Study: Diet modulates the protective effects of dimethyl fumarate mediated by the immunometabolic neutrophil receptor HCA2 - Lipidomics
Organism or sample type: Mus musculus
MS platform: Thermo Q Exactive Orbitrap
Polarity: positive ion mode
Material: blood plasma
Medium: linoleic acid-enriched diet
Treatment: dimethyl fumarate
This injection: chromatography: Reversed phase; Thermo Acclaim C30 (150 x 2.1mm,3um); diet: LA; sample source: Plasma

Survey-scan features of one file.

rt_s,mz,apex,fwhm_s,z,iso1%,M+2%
406,469.329,3.2e5,11,1,28,-
408,878.570,4.5e6,16,1,57,18
408,844.607,2.5e5,13,1,51,-
409,505.386,3.7e5,15,1,31,-
409,854.495,3.2e5,11,1,60,-
409,876.478,2.2e5,11,1,73,-
411,832.513,1.3e6,15,-,-,-
411,599.428,3.9e5,8,-,-,-
411,647.504,3.7e5,15,1,41,-
413,900.553,7.7e5,16,1,52,-
413,744.516,2.8e5,13,-,-,-
413,881.579,2.5e5,16,-,-,-
413,790.538,2.4e5,6,-,-,-
413,821.897,2.2e5,11,-,-,-
416,728.522,5.3e6,22,1,46,11
416,765.512,3.9e6,11,1,39,-
416,713.498,1.9e6,14,1,34,-
416,638.451,1.9e6,14,1,43,10
416,1476.059,1.6e6,9,-,-,-
416,868.507,1.5e6,14,1,45,-
416,657.532,1.4e6,14,1,30,-
416,750.504,1.1e6,15,1,45,-
416,512.467,8.4e5,14,1,35,-
416,901.486,7.8e5,11,1,33,-
416,782.500,5.8e5,14,-,-,-
416,803.597,5.8e5,15,-,-,-
416,755.487,5.7e5,11,-,-,-
416,969.475,5.3e5,11,-,-,-
416,469.364,5.1e5,14,-,-,-
416,1064.510,4.6e5,11,-,-,-
416,1042.527,4.5e5,11,1,70,-
416,817.642,4.1e5,10,-,-,-
416,980.173,4.0e5,16,-,-,-
416,792.878,3.9e5,11,-,-,-
416,716.521,3.6e5,44,1,41,-
416,806.886,3.4e5,18,3,76,-
416,791.876,3.3e5,11,3,127,-
416,496.339,2.9e5,49,-,-,-
416,1002.690,2.8e5,15,-,-,-
416,836.238,2.7e5,20,-,-,-
419,772.548,2.7e6,18,1,55,-
419,822.562,1.9e6,20,1,41,-
419,1353.040,1.0e6,11,-,-,-
419,794.530,7.8e5,18,1,63,-
419,710.515,5.3e5,12,-,-,-
419,694.536,3.1e5,13,-,-,-
419,885.496,3.0e5,16,-,-,-
419,809.587,2.8e5,11,-,-,-
422,784.593,3.0e6,14,1,30,21
422,788.546,2.7e6,11,-,-,-
422,748.547,2.5e6,16,1,51,16
422,810.527,2.3e6,11,-,-,-
422,480.277,2.1e6,14,1,29,-
422,1376.025,1.3e6,11,1,39,-
422,498.287,1.3e6,10,-,-,-
422,826.590,1.1e6,25,-,-,-
422,1488.024,8.9e5,10,-,-,-
422,770.530,8.7e5,19,1,47,-
422,1518.850,6.2e5,11,-,-,-
422,1540.831,5.0e5,14,-,-,-
422,926.489,4.7e5,16,-,-,-
422,777.201,4.5e5,19,-,-,-
422,737.555,4.4e5,20,-,-,-
422,1456.029,3.5e5,27,-,-,-
422,844.546,3.1e5,32,1,82,-
422,828.607,3.0e5,49,-,-,-
422,816.550,2.2e5,19,-,-,-
425,608.464,4.0e6,16,1,36,7
425,716.461,1.5e6,13,1,42,17
425,804.612,1.5e6,13,-,-,-
425,1210.811,1.2e6,13,1,69,-
425,630.446,9.3e5,13,-,-,-
425,641.414,9.3e5,13,1,48,-
425,719.872,6.4e5,10,2,72,-
425,785.464,5.7e5,13,1,44,-
425,1467.048,4.4e5,10,-,-,-
425,1215.767,4.0e5,18,-,-,-
425,836.462,3.8e5,13,-,-,-
425,846.561,3.7e5,32,1,67,-
425,777.868,3.2e5,28,-,-,-
425,736.556,2.9e5,22,-,-,-
425,936.146,2.8e5,19,-,-,-
425,957.657,2.7e5,21,2,88,-
426,876.549,1.3e7,16,1,56,-
426,1394.774,8.1e6,10,1,81,33
426,1389.819,7.5e6,10,1,72,29
426,705.552,5.7e6,13,1,46,10
426,768.475,3.0e6,20,1,40,10
426,1377.984,1.3e6,13,1,109,-
426,894.521,1.2e6,22,1,61,-
426,1416.756,1.2e6,10,1,65,-
426,678.567,1.1e6,13,-,-,-
426,944.536,1.1e6,13,1,52,-
426,1504.027,9.6e5,13,1,90,-
426,1356.003,9.0e5,13,1,102,45
426,678.458,7.8e5,13,-,-,-
426,842.508,7.1e5,22,1,59,-
426,1554.045,6.9e5,13,1,105,-
426,1354.781,6.8e5,10,-,-,-
426,892.523,6.4e5,10,-,-,-
426,1501.068,4.1e5,16,1,93,-
426,913.623,3.7e5,16,-,-,-
426,762.527,3.5e5,20,3,206,-
429,798.562,3.7e6,25,1,47,-
429,1401.039,2.5e6,11,1,76,31
429,727.535,1.3e6,11,-,-,-
429,1379.059,1.2e6,11,-,-,-
429,739.512,1.2e6,13,-,-,-
429,1527.084,1.0e6,12,1,75,44
429,1382.017,9.2e5,11,1,87,-
429,1577.100,6.8e5,7,1,94,-
429,747.850,5.4e5,22,3,136,-
429,763.569,3.2e5,15,-,-,-
429,748.850,2.8e5,11,-,-,-
429,849.580,2.6e5,24,-,-,-
432,791.527,2.2e6,15,-,-,-
432,874.555,2.0e6,12,1,44,-
432,1427.050,1.5e6,12,1,91,-
432,719.567,1.3e6,15,1,37,-
432,1424.090,1.2e6,12,-,-,-
432,1403.999,1.0e6,12,1,72,-
432,664.467,1.0e6,16,1,42,-
432,742.476,9.3e5,15,1,48,-
432,683.547,9.0e5,12,1,39,-
432,820.544,8.2e5,25,-,-,-
432,896.534,8.1e5,13,1,65,-
432,766.535,5.4e5,19,-,-,-
432,1430.008,4.4e5,20,-,-,-
432,667.429,3.8e5,12,-,-,-
432,952.503,3.4e5,12,-,-,-
432,935.644,3.1e5,19,-,-,-
432,911.511,2.7e5,28,-,-,-
432,860.522,2.4e5,20,-,-,-
435,800.577,2.5e6,42,-,-,-
435,634.479,1.6e6,15,1,36,-
435,1477.068,1.6e6,15,1,82,48
435,1480.025,1.4e6,12,1,103,-
435,1458.048,1.2e6,15,1,83,-
435,776.573,1.1e6,33,1,42,-
435,1169.714,1.1e6,12,1,68,-
435,1430.834,1.1e6,12,1,95,-
435,1580.062,7.4e5,15,1,111,-
435,1432.030,6.9e5,9,-,-,-
435,704.586,4.8e5,15,-,-,-
435,1090.745,3.8e5,12,2,94,-
435,808.511,3.4e5,22,-,-,-
438,844.505,5.4e6,14,1,51,-
438,1530.048,2.4e6,12,1,89,-
438,792.494,1.9e6,14,1,43,108
438,1509.070,1.6e6,12,-,-,-
438,1105.695,1.4e6,14,-,-,-
438,654.530,1.2e6,11,-,-,-
438,1083.712,1.1e6,11,-,-,-
438,1243.749,8.8e5,11,-,-,-
438,861.496,8.3e5,17,-,-,-
438,912.494,7.5e5,11,-,-,-
438,1398.805,5.1e5,25,1,90,-
438,733.174,5.0e5,15,3,135,-
441,694.522,2.2e6,11,-,-,-
441,829.677,9.7e5,17,1,69,-
441,672.540,8.1e5,11,-,-,-
444,774.563,6.4e6,19,1,48,-
444,796.545,1.7e6,17,1,44,-
444,1606.079,1.2e6,17,1,108,-
444,762.505,7.2e5,14,-,-,-
444,838.593,6.9e5,14,1,78,-
444,858.523,5.0e5,11,-,-,-
444,812.519,4.8e5,11,-,-,-
444,1068.731,4.4e5,19,2,95,-
444,1503.081,4.0e5,26,-,-,-
444,621.488,3.1e5,25,-,-,-
446,870.521,4.7e6,17,1,50,-
446,630.445,4.2e6,14,1,36,10
446,920.537,3.2e6,17,1,56,17
446,727.574,2.5e6,20,1,59,12
446,1632.095,2.0e6,14,1,107,-
446,590.480,1.8e6,11,1,32,-
446,818.507,1.6e6,17,1,55,-
446,1556.063,1.6e6,23,1,109,-
446,868.523,1.4e6,14,1,53,-
446,1683.110,8.8e5,11,-,-,-
446,1180.304,8.1e5,17,-,-,-
446,1046.718,6.6e5,25,2,92,-
446,718.498,6.1e5,17,3,119,-
446,1660.126,5.8e5,20,-,-,-
446,1154.289,5.4e5,19,-,-,-
446,764.518,4.4e5,17,-,-,-
446,938.511,4.3e5,17,-,-,-
446,803.036,3.7e5,14,-,-,-
446,1069.734,3.4e5,19,-,-,-
446,889.617,3.3e5,11,-,-,-
446,842.568,2.8e5,11,-,-,-
449,1532.063,5.7e6,14,1,99,-
449,677.558,5.0e6,14,1,45,-
449,1560.094,4.9e6,24,1,83,-
449,1582.079,4.5e6,14,1,105,-
449,699.540,1.5e6,14,-,-,-
449,780.627,1.4e6,20,-,-,-
449,1506.045,1.3e6,17,1,106,-
449,1167.298,1.1e6,20,2,142,-
